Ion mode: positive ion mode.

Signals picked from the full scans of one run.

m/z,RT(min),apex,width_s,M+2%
101.505,14.16,1.5e1,2,-
111.112,14.16,4.1e0,4,-
537.187,14.16,1.7e1,4,-
453.793,14.16,1.1e1,2,-
539.198,14.17,3.5e1,5,-
540.190,14.17,1.2e1,6,-
110.524,14.17,8.1e0,7,-
111.965,14.18,1.2e1,3,-
483.273,14.18,1.1e1,4,-
180.975,14.19,7.4e0,5,-
108.968,14.19,7.1e0,4,-
291.899,14.19,5.1e0,4,-
130.962,14.19,4.6e0,9,-
242.897,14.20,1.0e1,4,-
466.274,14.21,3.2e1,12,-
165.986,14.21,2.3e1,5,-
541.184,14.21,1.5e1,4,-
542.178,14.21,6.1e0,4,-
111.739,14.21,3.0e0,3,-
100.959,14.21,9.1e0,9,-
113.511,14.21,7.1e0,6,-
536.519,14.21,7.1e0,5,-
161.976,14.21,5.1e0,5,-
448.253,14.22,3.2e1,8,-
537.214,14.23,1.4e1,5,-
159.969,14.23,7.6e0,6,-
101.008,14.24,1.0e1,6,-
146.981,14.24,7.9e0,5,-
117.963,14.26,1.3e1,7,-
539.193,14.27,3.4e1,10,-
600.413,14.27,1.4e1,3,-
115.965,14.27,3.2e1,11,-
113.967,14.28,3.2e1,29,-
154.968,14.28,2.2e1,5,-
144.978,14.28,1.3e1,5,-
658.505,14.28,8.1e0,3,-
112.818,14.28,4.1e0,4,-
244.889,14.29,1.6e1,6,-
101.508,14.29,1.6e1,8,-
165.990,14.30,3.0e1,9,-
537.204,14.30,1.7e1,4,-
138.978,14.30,1.5e1,10,-
244.893,14.30,1.4e1,5,-
487.370,14.30,9.1e0,5,-
124.958,14.30,8.1e0,2,-
151.983,14.30,5.5e0,5,-
100.013,14.31,2.3e1,10,-
270.102,14.31,2.3e1,4,-
541.199,14.31,2.0e1,3,-
161.973,14.31,6.1e0,5,-
101.067,14.32,1.3e1,5,-
207.017,14.32,6.1e0,4,-
492.467,14.32,5.1e0,4,-
156.991,14.33,1.1e1,4,-
160.984,14.33,7.1e0,10,-
284.917,14.34,3.5e1,14,-
270.097,14.34,2.4e1,3,-
125.968,14.34,1.3e1,6,-
540.441,14.34,6.1e0,2,-
311.265,14.35,3.4e1,7,-
138.981,14.35,1.9e1,4,-
102.135,14.36,1.0e1,4,-
354.927,14.36,6.1e0,4,-
145.959,14.37,3.2e1,5,-
117.967,14.38,9.9e0,6,-
188.973,14.38,6.1e0,6,-
304.979,14.38,5.1e0,3,-
260.902,14.38,5.1e0,4,-
114.975,14.38,4.1e0,3,-
448.261,14.38,2.4e1,7,-
178.987,14.38,1.0e1,4,-
156.987,14.38,9.1e0,7,-
180.004,14.38,5.1e0,5,-
422.394,14.39,9.1e0,5,-
101.012,14.40,1.6e1,10,-
300.984,14.40,1.3e1,4,-
483.277,14.40,1.0e1,6,-
504.440,14.40,6.1e0,4,-
536.531,14.40,5.1e0,4,-
494.811,14.41,1.3e1,3,-
224.995,14.41,1.2e1,6,-
239.896,14.41,6.1e0,7,-
286.907,14.42,1.9e1,4,-
505.265,14.43,2.0e1,5,-
482.469,14.43,1.2e1,5,-
159.970,14.43,6.1e0,4,-
125.962,14.43,1.0e1,5,-
158.968,14.44,2.5e1,12,-
115.964,14.44,2.3e1,5,-
448.256,14.45,2.3e1,3,-
101.073,14.45,1.8e1,3,-
114.017,14.46,1.2e1,12,-
147.958,14.46,7.1e0,8,-
102.130,14.46,6.5e0,4,-
304.961,14.46,6.5e0,6,-
552.547,14.46,4.5e0,4,-
128.958,14.47,9.5e0,5,-
543.192,14.47,9.1e0,5,-
110.521,14.47,8.2e0,6,-
314.279,14.48,1.8e1,5,-
163.989,14.48,1.1e1,7,-
487.341,14.48,7.1e0,6,-
145.958,14.49,2.6e1,7,-
311.263,14.49,2.9e1,7,-
115.966,14.49,2.8e1,2,-
466.260,14.49,2.8e1,15,-
101.509,14.49,2.0e1,5,-
138.980,14.49,1.7e1,4,-
282.912,14.50,1.7e1,4,-
125.971,14.50,1.2e1,4,-
338.341,14.51,1.1e1,6,-
242.893,14.51,1.1e1,6,-
101.007,14.51,9.1e0,5,-
188.979,14.52,1.3e1,13,-
102.127,14.52,1.0e1,10,-
146.985,14.52,9.1e0,3,-
140.468,14.52,6.1e0,5,-
270.100,14.53,3.0e1,10,-
117.962,14.53,1.4e1,8,-
715.246,14.53,5.1e0,4,-
539.198,14.54,3.5e1,7,-
161.978,14.54,1.0e1,4,-
300.987,14.54,7.3e0,5,-
506.470,14.54,6.1e0,7,-
448.268,14.55,2.6e1,9,-
271.099,14.55,1.6e1,5,-
138.972,14.55,1.6e1,6,-
101.510,14.55,1.2e1,5,-
144.983,14.56,2.3e1,6,-
485.287,14.56,1.6e1,7,-
103.957,14.56,6.1e0,7,-
159.981,14.57,5.1e0,4,-
256.266,14.58,2.5e1,4,-
639.096,14.58,7.1e0,3,-
578.549,14.58,5.1e0,4,-
534.491,14.58,4.1e0,6,-
128.959,14.59,8.4e0,5,-
113.512,14.59,6.1e0,7,-
546.470,14.60,5.1e0,4,-
126.974,14.60,4.1e0,5,-
245.892,14.60,2.8e1,5,-
160.982,14.60,7.1e0,4,-
109.022,14.60,5.1e0,6,-
145.955,14.61,3.0e1,4,-
125.972,14.61,1.1e1,9,-
100.962,14.61,8.1e0,8,-
183.964,14.62,1.5e1,7,-
467.286,14.62,1.4e1,5,-
110.522,14.62,7.1e0,7,-
182.201,14.62,5.3e0,4,-
165.990,14.63,2.1e1,11,-
156.991,14.63,1.3e1,4,-
466.443,14.63,8.2e0,4,-
596.601,14.63,5.1e0,4,-
715.190,14.64,1.0e1,5,-
314.267,14.64,1.0e1,4,-
618.596,14.64,8.4e0,4,-
270.101,14.65,2.2e1,9,-
158.959,14.65,2.2e1,6,-
101.506,14.65,1.3e1,4,-
102.126,14.65,9.1e0,5,-
101.010,14.65,9.1e0,5,-
570.469,14.65,8.1e0,4,-
282.916,14.65,1.7e1,5,-
539.191,14.66,3.0e1,3,-
146.980,14.66,1.2e1,3,-
126.979,14.66,5.7e0,5,-
269.104,14.67,1.0e1,4,-
178.989,14.67,9.7e0,3,-
114.015,14.68,1.2e1,15,-
654.340,14.69,1.7e1,5,-
594.617,14.69,8.1e0,3,-
108.020,14.69,4.1e0,6,-
539.201,14.70,3.4e1,6,-
448.255,14.70,1.8e1,7,-
271.091,14.70,8.1e0,6,-
144.984,14.71,2.7e1,6,-
113.964,14.71,2.5e1,4,-
290.614,14.71,1.3e1,6,-
113.516,14.71,5.1e0,9,-
101.964,14.71,7.1e0,7,-
456.452,14.71,6.1e0,6,-
464.429,14.71,5.1e0,4,-
311.265,14.72,2.4e1,5,-
541.203,14.72,2.1e1,10,-
540.212,14.72,8.1e0,3,-
167.992,14.72,7.6e0,3,-
113.969,14.73,2.4e1,5,-
115.965,14.73,2.3e1,8,-
469.472,14.73,7.1e0,3,-
110.525,14.73,4.5e0,5,-
505.264,14.74,2.1e1,5,-
138.990,14.74,1.1e1,6,-
245.884,14.75,3.5e1,7,-
185.990,14.75,1.0e1,4,-
543.190,14.75,8.1e0,3,-
562.519,14.75,7.1e0,3,-
154.967,14.76,2.8e1,3,-
560.514,14.76,7.1e0,4,-
100.011,14.76,2.4e1,16,-
520.488,14.76,1.1e1,6,-
642.576,14.76,4.1e0,3,-
137.967,14.77,1.9e1,20,-
532.486,14.77,1.0e1,9,-
125.972,14.77,1.0e1,4,-
927.236,14.77,8.1e0,4,-
484.476,14.77,7.1e0,4,-
538.187,14.77,5.1e0,5,-
270.097,14.78,1.8e1,6,-
117.962,14.78,1.2e1,5,-
389.820,14.78,8.9e0,7,-
454.448,14.78,7.1e0,4,-
288.897,14.79,6.1e0,4,-
453.785,14.80,2.1e1,8,-
187.986,14.80,6.1e0,5,-
111.141,14.80,3.6e0,4,-
256.923,14.81,2.2e1,4,-
466.443,14.81,1.2e1,5,-
468.449,14.81,1.0e1,3,-
630.567,14.81,7.1e0,4,-
577.575,14.81,4.1e0,3,-
514.450,14.81,4.1e0,4,-
314.279,14.82,7.1e0,5,-
466.262,14.82,1.7e1,5,-
580.590,14.82,1.3e1,4,-
554.429,14.82,4.1e0,6,-
541.210,14.83,1.7e1,4,-
389.825,14.84,1.0e1,5,-
354.925,14.84,8.1e0,4,-
494.809,14.85,2.8e1,5,-
117.965,14.85,1.3e1,6,-
518.469,14.85,1.1e1,7,-
523.506,14.85,5.1e0,5,-
618.591,14.86,1.1e1,6,-
546.488,14.86,6.1e0,5,-
158.965,14.87,3.5e1,15,-
352.192,14.87,5.1e0,5,-
506.483,14.87,1.0e1,4,-
113.518,14.87,9.1e0,5,-
167.985,14.87,8.1e0,3,-
538.537,14.88,1.0e1,3,-
112.976,14.88,1.0e1,5,-
113.966,14.89,3.7e1,8,-
242.884,14.89,1.7e1,3,-
594.602,14.89,1.3e1,6,-
286.908,14.91,3.0e1,4,-
536.511,14.91,1.1e1,7,-
109.521,14.91,1.0e1,5,-
354.932,14.91,1.0e1,5,-
109.026,14.91,5.1e0,3,-
178.993,14.92,1.6e1,5,-
533.489,14.92,5.8e0,4,-
552.536,14.93,1.3e1,2,-
196.000,14.93,1.3e1,6,-
188.981,14.93,1.3e1,3,-
495.834,14.93,5.1e0,4,-
313.918,14.94,2.3e1,5,-
163.996,14.94,1.3e1,6,-
282.909,14.95,3.0e1,4,-
224.993,14.95,1.9e1,3,-
101.967,14.95,1.5e1,4,-
272.894,14.95,1.2e1,6,-
508.498,14.96,1.5e1,10,-
171.154,14.96,5.1e0,4,-
137.962,14.97,2.2e1,3,-
526.548,14.97,1.3e1,4,-
495.469,14.97,6.1e0,4,-
167.991,14.98,1.5e1,5,-
156.992,14.98,2.6e1,3,-
114.018,14.98,2.3e1,11,-
244.890,14.98,2.3e1,5,-
541.194,14.98,2.0e1,6,-
462.755,14.98,4.1e0,4,-
185.987,14.99,1.5e1,2,-
102.128,14.99,1.3e1,3,-
153.966,14.99,1.2e1,6,-
113.518,14.99,1.2e1,3,-
111.122,14.99,5.8e0,5,-
256.920,15.00,2.4e1,4,-
111.783,15.00,1.0e1,5,-
142.991,15.01,3.8e1,16,-
496.483,15.01,2.4e1,5,-
149.022,15.01,1.3e1,2,-
163.991,15.02,1.9e1,6,-
538.540,15.02,1.9e1,6,-
109.520,15.02,1.3e1,6,-
114.015,15.03,2.5e1,9,-
140.962,15.03,2.2e1,5,-
304.894,15.03,9.1e0,6,-
494.819,15.03,3.3e1,3,-
637.299,15.03,1.0e1,6,-
108.021,15.03,5.1e0,4,-
616.579,15.04,1.2e1,4,-
313.908,15.05,3.1e1,4,-
592.593,15.05,1.6e1,6,-
504.452,15.05,1.2e1,4,-
109.024,15.05,1.1e1,8,-
574.537,15.05,1.1e1,4,-
608.598,15.05,1.0e1,5,-
172.993,15.05,7.0e0,3,-
178.995,15.06,2.7e1,4,-
554.566,15.06,1.5e1,5,-
466.453,15.06,1.1e1,3,-
101.965,15.07,1.4e1,7,-
311.932,15.07,4.1e0,4,-
494.807,15.08,3.3e1,4,-
158.966,15.08,3.0e1,7,-
125.974,15.08,1.8e1,10,-
634.635,15.08,1.4e1,5,-
299.902,15.08,9.6e0,4,-
100.957,15.09,3.0e1,6,-
167.987,15.09,1.7e1,4,-
111.977,15.09,1.6e1,6,-
578.573,15.09,1.5e1,4,-
105.958,15.09,1.1e1,3,-
131.532,15.09,9.1e0,4,-
695.641,15.09,7.1e0,6,-
113.513,15.09,1.4e1,5,-
302.981,15.09,9.1e0,4,-
108.517,15.09,6.1e0,5,-
286.904,15.10,2.7e1,4,-
494.471,15.10,1.4e1,7,-
526.532,15.10,1.4e1,3,-
102.508,15.10,1.2e1,11,-
102.135,15.10,9.8e0,3,-
314.280,15.10,7.1e0,4,-
402.821,15.11,7.1e0,4,-
114.018,15.12,3.3e1,22,-
224.994,15.12,2.3e1,8,-
100.965,15.12,2.0e1,3,-
101.969,15.12,1.6e1,5,-
213.886,15.12,1.1e1,5,-
108.962,15.13,7.1e0,5,-
494.818,15.14,3.8e1,3,-
538.544,15.14,2.7e1,7,-
124.964,15.14,1.7e1,6,-
180.001,15.14,1.2e1,4,-
639.155,15.14,9.1e0,6,-
137.969,15.14,3.1e1,4,-
185.991,15.15,1.6e1,6,-
112.088,15.15,1.4e1,4,-
480.466,15.15,1.3e1,5,-
542.553,15.15,7.1e0,3,-
156.990,15.16,3.0e1,5,-
167.990,15.16,2.2e1,4,-
576.545,15.16,1.9e1,4,-
302.893,15.16,1.8e1,6,-
285.913,15.16,1.5e1,5,-
160.979,15.16,8.1e0,3,-
400.831,15.17,1.1e1,5,-
588.545,15.17,1.0e1,5,-
100.960,15.18,2.6e1,4,-
536.516,15.18,2.4e1,4,-
548.525,15.18,2.1e1,10,-
125.970,15.18,1.7e1,11,-
715.192,15.18,1.6e1,5,-
634.623,15.18,1.4e1,7,-
111.472,15.18,9.2e0,5,-
647.633,15.18,9.1e0,4,-
618.613,15.19,1.2e1,7,-
111.280,15.20,1.9e1,12,-
560.529,15.20,1.6e1,5,-
579.563,15.20,1.0e1,4,-
109.520,15.20,1.4e1,7,-
591.554,15.20,7.1e0,7,-
158.968,15.21,3.6e1,4,-
524.522,15.21,2.0e1,4,-
136.027,15.21,1.2e1,5,-
674.663,15.21,7.1e0,5,-
163.996,15.22,2.7e1,7,-
576.558,15.22,2.0e1,7,-
507.280,15.22,1.9e1,3,-
582.605,15.22,1.6e1,6,-
286.907,15.23,3.2e1,4,-
110.525,15.23,1.8e1,4,-
578.566,15.23,1.4e1,4,-
295.896,15.23,1.3e1,6,-
560.523,15.23,1.3e1,6,-
128.951,15.23,1.1e1,3,-
652.677,15.23,1.1e1,4,-
137.968,15.25,3.2e1,17,-
522.509,15.25,2.4e1,7,-
156.994,15.25,2.4e1,6,-
616.597,15.25,1.9e1,4,-
314.910,15.25,1.3e1,5,-
604.587,15.26,1.5e1,3,-
178.987,15.27,2.3e1,5,-
520.489,15.27,2.2e1,4,-
715.185,15.27,1.6e1,4,-
549.520,15.27,1.4e1,4,-
247.886,15.27,1.0e1,5,-
146.982,15.28,3.1e1,14,-
594.597,15.28,1.7e1,4,-
648.635,15.28,1.2e1,5,-
105.958,15.28,1.1e1,9,-
564.547,15.29,2.6e1,10,-
113.517,15.29,1.7e1,4,-
484.493,15.29,1.2e1,8,-
927.248,15.29,1.1e1,4,-
159.971,15.30,1.9e1,3,-
